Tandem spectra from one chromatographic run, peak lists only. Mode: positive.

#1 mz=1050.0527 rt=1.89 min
129.0514(100)
132.9047(16)
1005.9830(12)
131.0733(12)
847.0638(12)
921.9863(12)
1024.9769(11)
690.8025(10)
956.7960(10)
909.6939(10)
1021.0367(9)
903.7910(8)
1028.0056(8)
107.9717(8)
943.9549(7)
173.0748(7)
869.3170(6)
243.9409(6)
865.7764(5)
820.3384(5)
296.3222(5)

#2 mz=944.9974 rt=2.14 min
944.9868(100)
115.0437(67)
559.8806(46)
836.9520(42)
900.8796(42)
715.7654(39)
798.9054(39)
103.0474(37)
507.9237(34)
633.2900(34)
767.6931(32)
926.4696(24)
928.9488(23)
928.3605(17)

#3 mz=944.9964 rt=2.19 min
944.9946(100)
558.8826(51)
908.3677(42)
784.7705(40)
874.5883(35)
721.7037(30)
871.8899(26)
565.6309(23)
203.0675(18)

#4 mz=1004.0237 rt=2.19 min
943.9877(100)
945.0008(21)
173.0826(18)
195.0987(18)
472.3813(16)
945.9716(15)
804.8057(15)
919.3353(15)
943.2578(15)
107.9593(14)
693.3416(14)
731.7200(13)
946.0165(13)
612.7797(12)
896.6732(12)
944.1101(12)
945.6553(10)
964.3023(10)
865.3314(9)
938.3500(9)
946.0716(9)
693.9549(8)
954.4580(7)
124.0120(6)
944.5112(6)
811.6404(6)
834.6907(6)

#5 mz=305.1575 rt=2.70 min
305.1555(100)
237.9512(16)
209.0910(16)
199.0156(15)
165.1047(14)
136.0620(13)
215.9542(13)
110.0706(13)
245.0676(13)
214.9318(12)
127.0333(12)
295.0938(12)
135.0795(12)
154.0520(12)
215.0544(12)
271.1266(12)
229.0172(11)
118.9214(11)
120.0832(11)
175.0204(11)
229.0473(11)
255.0401(11)
171.8909(11)
181.0240(11)
198.8696(10)
210.0898(10)
156.9457(10)
223.9705(10)
276.1304(10)
208.9605(10)
129.0692(10)
224.1016(10)
259.0829(10)
212.1197(10)
208.9375(9)
263.8682(9)

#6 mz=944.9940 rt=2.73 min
464.6757(100)
120.0637(94)
207.1093(90)
944.9888(87)
204.0845(77)
483.6516(76)
360.1871(73)
744.5303(71)
772.7648(71)
173.0751(68)
543.0480(66)
441.0999(65)
830.1333(63)
419.1030(58)
369.1522(55)
363.7007(50)
762.1572(34)
740.6798(27)
864.8998(26)
927.6165(26)

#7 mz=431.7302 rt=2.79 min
187.1438(100)
321.1258(43)
129.1023(40)
240.1358(35)
262.1384(28)
344.1557(21)
271.1531(20)
258.1613(20)
215.1346(20)
152.0567(19)
179.0294(19)
209.0872(19)
215.1546(19)
345.1374(18)
367.3571(18)
377.2062(17)
215.0982(17)
256.0647(17)
229.0926(17)
155.0839(16)
273.1086(16)
381.1979(16)
234.1477(16)
337.1792(16)
295.0940(16)
270.0987(15)
157.0929(15)
171.1117(15)
369.2247(15)
306.1598(15)
275.9058(14)
313.1956(14)
385.2262(14)
136.0644(14)
217.1170(14)
101.0872(14)

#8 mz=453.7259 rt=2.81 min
187.1467(100)
351.4177(23)
347.1070(23)
130.1113(22)
435.1884(22)
267.0849(22)
395.7537(21)
268.1690(21)
444.2232(20)
140.0677(20)
188.1517(20)
329.3968(19)
446.1716(19)
227.1381(19)
258.1484(19)
325.3997(19)
381.1434(19)
393.2910(19)
407.1778(19)
215.1390(18)
216.1473(18)
228.9962(18)
286.1071(18)
401.7904(18)
226.1231(18)
177.0960(17)
421.1585(17)
239.0485(17)
257.0719(16)
406.1023(16)
327.9536(16)
367.8797(16)
259.0988(15)
282.1387(15)
363.2299(15)
129.0963(15)

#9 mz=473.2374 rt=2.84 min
279.1345(100)
376.1837(82)
280.1379(39)
126.0546(33)
377.1893(31)
127.0311(27)
98.0613(25)
140.0819(23)
400.3000(21)
354.4125(20)
154.0472(20)
184.0679(19)
195.1146(19)
383.8759(19)
408.1946(19)
196.1149(19)
380.1573(19)
406.1305(19)
167.1238(19)
112.0737(18)
130.9732(18)
209.0182(18)
407.1458(18)
138.0869(17)
181.0949(17)
296.0965(17)
339.2288(17)
165.0562(16)
240.1360(16)
385.6794(16)
464.2637(16)
133.0609(16)
223.0572(16)
366.2174(16)
168.1180(15)
178.0907(15)

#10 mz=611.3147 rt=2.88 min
272.1714(100)
611.3116(32)
273.1742(24)
175.1211(9)
255.1454(8)

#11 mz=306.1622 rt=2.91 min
272.1727(100)
175.1193(55)
197.1284(52)
129.0656(17)
273.1742(17)
255.1454(13)
306.1618(12)
158.0908(11)
198.1331(7)
254.1600(5)
140.0805(5)
256.1467(5)
185.1039(4)
225.1217(4)

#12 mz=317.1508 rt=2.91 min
272.1710(100)
175.1191(60)
255.1449(40)
212.1372(37)
268.1626(29)
102.0941(19)
210.1158(17)
197.1286(16)
289.1212(16)
273.1678(14)
267.7358(14)
199.0269(14)
209.9053(13)
194.0967(12)
193.0859(12)
166.0831(11)
312.1117(11)
216.9645(11)
251.1617(11)
241.1115(10)
222.0862(10)
123.1206(10)
130.1033(10)
225.1176(10)
115.0406(10)
139.0849(10)
140.0904(10)
215.1157(10)
235.7491(10)
115.0833(9)
142.0815(9)
150.0594(9)
216.1005(9)
240.1452(9)
281.1601(9)
158.0948(9)

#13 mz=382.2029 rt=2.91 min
110.0726(100)
316.1286(42)
365.1922(42)
268.1413(34)
309.3507(23)
240.1410(22)
354.2252(21)
127.0289(19)
173.1012(19)
349.1059(19)
325.1392(18)
337.1167(18)
375.2220(18)
338.1812(18)
322.8952(17)
288.1474(17)
114.1056(17)
326.1303(17)
353.1078(17)
359.6884(16)
156.0768(16)
280.1399(16)
206.0965(16)
300.6721(16)
339.1738(15)
129.1031(15)
226.1201(15)
275.0832(15)
285.1352(15)
316.1044(15)
125.0960(15)
187.1098(15)
187.1425(15)
244.1246(15)
379.2071(15)

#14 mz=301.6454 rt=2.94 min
136.0762(100)
209.0922(83)
181.0975(71)
199.1079(46)
227.1037(37)
165.0539(36)
119.0499(25)
182.0804(21)
195.1100(15)
137.0812(13)
149.0849(13)
98.0600(11)
210.0948(11)
140.0821(10)
126.0530(9)
123.0442(9)
167.1189(9)
91.0536(8)
279.1322(7)
102.0552(7)
147.0431(7)
166.0564(7)
278.1459(7)
260.1464(6)
116.0699(6)
148.0475(6)
210.0747(5)
213.1268(5)
296.1628(4)
183.0872(4)
228.1056(4)

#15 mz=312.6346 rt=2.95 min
279.1323(100)
209.0893(42)
181.0945(38)
199.1105(36)
129.1018(32)
136.0731(28)
107.0494(26)
306.1445(23)
226.1021(21)
218.0938(19)
304.1119(18)
158.0371(16)
168.0947(16)
234.1201(16)
196.0005(16)
236.1006(16)
253.1303(16)
103.0576(15)
241.1361(15)
98.0586(15)
232.0964(15)
290.1201(15)
120.0822(15)
80.0232(14)
240.1389(14)
165.0561(14)
243.1180(14)
291.1176(14)
156.9532(14)
186.9192(14)
210.0984(14)
282.1286(14)
183.0944(13)
185.9030(13)
231.9176(13)
245.1236(13)

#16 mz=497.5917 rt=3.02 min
187.1441(100)
129.1020(31)
234.1460(28)
241.1024(24)
464.4997(24)
445.0880(23)
268.1692(22)
310.1600(21)
152.0726(21)
412.9612(20)
487.2603(20)
409.7160(19)
245.0803(18)
213.1243(18)
277.1137(18)
348.6589(18)
116.0693(18)
202.0652(17)
440.7614(17)
215.1377(17)
392.3564(17)
98.0193(16)
398.4348(16)
209.1046(16)
262.9962(16)
386.1996(16)
448.1751(16)
309.1759(15)
349.1049(15)
443.7157(15)
444.2151(15)
169.0613(15)
336.7994(15)
344.1806(15)
442.2337(15)
466.2256(15)

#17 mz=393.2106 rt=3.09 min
393.2091(100)
120.0798(15)
284.1380(12)
110.0727(12)
227.0279(12)
101.0692(11)
257.1262(11)
253.0830(10)
181.0643(10)
277.1037(10)
269.0792(9)
295.1658(9)
270.9366(9)
317.0038(8)
244.0842(8)
150.0277(8)
187.0037(8)
205.1091(8)
129.1001(8)
313.0793(8)
155.1236(8)
191.1028(7)
307.1042(7)
333.9237(7)
209.1477(7)
245.1300(7)
139.0028(7)
167.0746(7)
283.1425(7)
121.0828(7)
118.0658(6)
144.0790(6)
149.0247(6)
288.1137(6)
175.1174(6)
182.9598(6)

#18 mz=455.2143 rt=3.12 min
116.0721(100)
197.1291(76)
196.0607(62)
225.1200(33)
213.0881(27)
129.0667(24)
262.8606(24)
236.1098(22)
198.1379(22)
363.1124(21)
371.1640(21)
117.0747(20)
144.1005(20)
254.0400(20)
129.1009(20)
195.0794(19)
120.0882(19)
160.1055(19)
370.8554(19)
157.0754(18)
229.1164(18)
236.9393(18)
231.0979(17)
172.0893(17)
202.0820(17)
98.9871(16)
169.1337(16)
313.0934(16)
256.1729(16)
285.8379(16)
168.0664(15)
169.9837(15)
223.1612(15)
415.2330(15)
171.0804(15)
223.0125(15)

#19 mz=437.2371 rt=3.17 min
437.2385(100)
129.1035(88)
120.0799(80)
156.0794(58)
226.1240(54)
225.1215(34)
110.0721(34)
102.0558(34)
230.1448(31)
328.1804(31)
259.0923(30)
171.0785(30)
221.1291(29)
213.0875(28)
244.1291(27)
187.1124(25)
217.0806(25)
111.0708(24)
159.0795(24)
355.1656(23)
188.1101(23)
227.1506(22)
126.0541(21)
398.2635(21)
130.0817(21)
294.1167(21)
136.0782(21)
242.1864(21)
314.0904(21)
146.0947(20)
286.1608(20)
296.1544(20)
147.1133(20)
157.0820(20)
175.1087(20)
199.0670(20)

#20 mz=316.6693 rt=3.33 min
156.0814(100)
221.1278(31)
183.0925(26)
110.0714(19)
193.1341(17)
195.0882(13)
157.0831(13)
125.0685(11)
233.1350(8)
166.0625(8)
290.1599(7)
130.0664(7)
291.1676(7)
222.0988(7)
261.1358(6)
111.0697(6)
196.0089(5)
212.1120(5)
129.0702(5)
251.1495(5)
223.1548(5)
138.0658(5)
144.0840(5)
183.1532(5)
94.0679(4)

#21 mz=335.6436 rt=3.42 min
156.0815(100)
258.1060(89)
129.0723(26)
169.0750(25)
157.0847(20)
121.0359(16)
250.0623(15)
264.1038(14)
130.0637(13)
259.1105(12)
322.1407(12)
267.1120(12)
232.0813(12)
312.1176(12)
290.1405(11)
258.2282(11)
265.1466(11)
253.1147(11)
263.0993(11)
247.1219(10)
212.0646(10)
262.1194(10)
216.0901(10)
293.0938(10)
228.0604(10)
230.0887(10)
206.0907(10)
293.1365(10)
306.1143(10)

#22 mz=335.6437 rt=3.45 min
258.1061(100)
156.0814(51)
267.1129(20)
272.1151(18)
271.1103(17)
229.1016(16)
313.0617(16)
195.0914(15)
307.1432(15)
322.1196(15)
251.0650(14)
275.1292(14)
154.0635(14)
232.9372(14)
250.1062(14)
253.0925(14)
316.1300(14)
177.0987(14)
312.1468(14)
196.0703(13)
318.1387(13)
161.1042(13)
330.1558(13)
255.0370(13)
252.1088(13)
262.1254(13)
312.1132(13)
321.2558(13)
157.0880(13)
164.0682(13)

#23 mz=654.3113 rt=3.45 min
654.3102(100)
132.0824(11)
518.7278(11)
333.6692(11)
560.6774(10)
129.1054(10)
161.0638(10)
188.1130(9)
469.2296(9)
462.2376(9)
189.0856(9)
211.1441(9)
280.0999(9)
312.1679(9)
536.2562(9)
612.7656(9)
183.1119(8)
249.8985(8)
410.7195(8)
435.1469(8)
229.1287(8)
314.2036(8)
480.1650(8)
528.1071(8)
110.0205(7)
465.2032(7)
143.1155(7)
201.1269(7)
529.0497(7)
554.4695(7)
121.0820(7)
126.0550(7)
227.1118(7)
315.1180(7)
624.6412(7)
186.0768(6)

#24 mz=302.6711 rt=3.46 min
209.1189(100)
216.1269(85)
228.0726(84)
119.9568(81)
183.0916(81)
215.9075(78)
173.0200(77)
190.0011(77)
245.8846(75)
221.8846(74)
230.9005(72)
207.0490(71)
212.0125(71)
236.9271(71)
218.9654(67)
268.0616(67)
183.1510(65)
185.1630(65)
238.9470(65)
165.0588(64)
240.9076(59)
172.0971(58)
214.0953(58)
184.9519(57)
263.0413(55)
295.1111(55)
182.0538(49)
213.1238(48)
237.0864(46)
194.0634(43)
249.8293(29)

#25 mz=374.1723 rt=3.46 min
120.0805(100)
116.0700(94)
231.1113(63)
121.0851(46)
148.0766(20)
117.0742(19)
232.1097(18)
118.0757(14)
290.0254(14)
214.0953(14)
329.1296(14)
120.1574(13)
203.1209(13)
241.0961(13)
156.0808(12)
103.0495(12)
194.0662(12)
269.9221(12)
119.8827(11)
217.0905(11)
173.0095(11)
184.0841(11)
293.1758(11)
221.1204(11)
359.1850(11)
212.1255(10)
169.0740(10)
186.0894(10)
222.1189(10)
262.1158(10)
358.1878(10)
256.1028(9)
207.9836(9)
261.1211(9)
238.9009(9)
130.0615(9)

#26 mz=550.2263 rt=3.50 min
550.2275(100)
453.1758(36)
292.1306(17)
263.1511(13)
447.1939(12)
365.1557(12)
453.2494(12)
436.0941(11)
269.1543(11)
382.1116(11)
120.0790(11)
453.9402(11)
217.1375(10)
360.4023(10)
506.2394(10)
98.9753(10)
158.0948(10)
298.1480(10)
390.0458(10)
317.1137(9)
117.9577(9)
307.1007(9)
441.8985(9)
496.7644(9)
197.1279(9)
454.1854(9)
187.0691(8)
493.0807(8)
414.1146(8)
524.7693(8)
455.3024(7)
483.1264(7)
138.0588(7)
316.9082(7)
383.8487(7)
398.2203(7)

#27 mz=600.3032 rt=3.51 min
213.1234(100)
136.0757(38)
214.1259(19)
261.1235(9)
116.0724(9)
137.0814(6)
388.1816(4)
215.1332(4)
440.1805(4)

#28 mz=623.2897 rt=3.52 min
623.2891(100)
525.2322(24)
621.2607(23)
526.2275(14)
135.0934(13)
189.0860(12)
525.2773(12)
424.2355(11)
178.0986(11)
285.0041(11)
120.0816(11)
469.8808(11)
267.1500(10)
399.1619(10)
441.0160(10)
309.1267(9)
525.3300(9)
209.1390(9)
485.2676(9)
330.1269(9)
389.0989(9)
397.8945(9)
212.1023(9)
363.0972(9)
489.7100(9)
506.3914(9)
255.1387(8)
382.1688(8)
502.1904(8)
149.0275(8)
310.1633(8)
503.7794(8)
577.2681(8)
253.1241(8)
337.0768(8)
410.1666(8)

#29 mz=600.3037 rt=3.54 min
213.1237(100)
136.0767(36)
214.1260(16)
261.1266(10)
116.0675(8)
303.1861(8)
483.7782(8)
513.2216(7)
204.1042(7)
598.7667(7)
137.0784(7)
144.8492(7)
197.1278(6)
358.1717(6)
578.3013(6)
155.1012(6)
388.1723(6)
215.1295(6)
233.1407(6)
234.1324(6)
418.0562(6)
441.1539(6)
472.9833(6)
376.1929(6)
214.0807(6)
300.1098(6)
398.8399(5)
402.2214(5)
457.2279(5)
563.9052(5)
187.1074(5)
408.6731(5)
123.0411(5)
377.1829(5)
120.0789(5)
336.6786(5)

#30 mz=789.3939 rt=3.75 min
581.3057(100)
413.1869(59)
609.3011(56)
482.2430(56)
385.1843(41)
510.2368(39)
611.3080(39)
323.2065(32)
582.3184(25)
351.2087(25)
266.1851(23)
483.2455(21)
610.3011(21)
324.2160(21)
429.2758(20)
776.4252(20)
514.2684(19)
294.1871(19)
512.2571(18)
414.1706(17)
563.3016(17)
126.0572(17)
199.0746(17)
361.2072(17)
474.2609(17)
583.3325(17)
323.1669(16)
475.2715(16)
609.0221(16)
552.1100(16)
609.9655(16)
515.2885(15)
476.2740(15)
772.3736(15)
241.1145(15)
298.1856(15)

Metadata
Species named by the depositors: Scleractinia
MS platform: maXis
Preparation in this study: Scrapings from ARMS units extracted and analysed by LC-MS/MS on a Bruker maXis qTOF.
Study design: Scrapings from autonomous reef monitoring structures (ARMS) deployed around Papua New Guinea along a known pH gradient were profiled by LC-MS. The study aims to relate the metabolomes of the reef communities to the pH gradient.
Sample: setting: coral reef with pH gradient, Papua New Guinea; method: maXis qTOF LC-MS; material: ARMS unit scrapings
Project: Papua New Guinea pH gradient ARMS
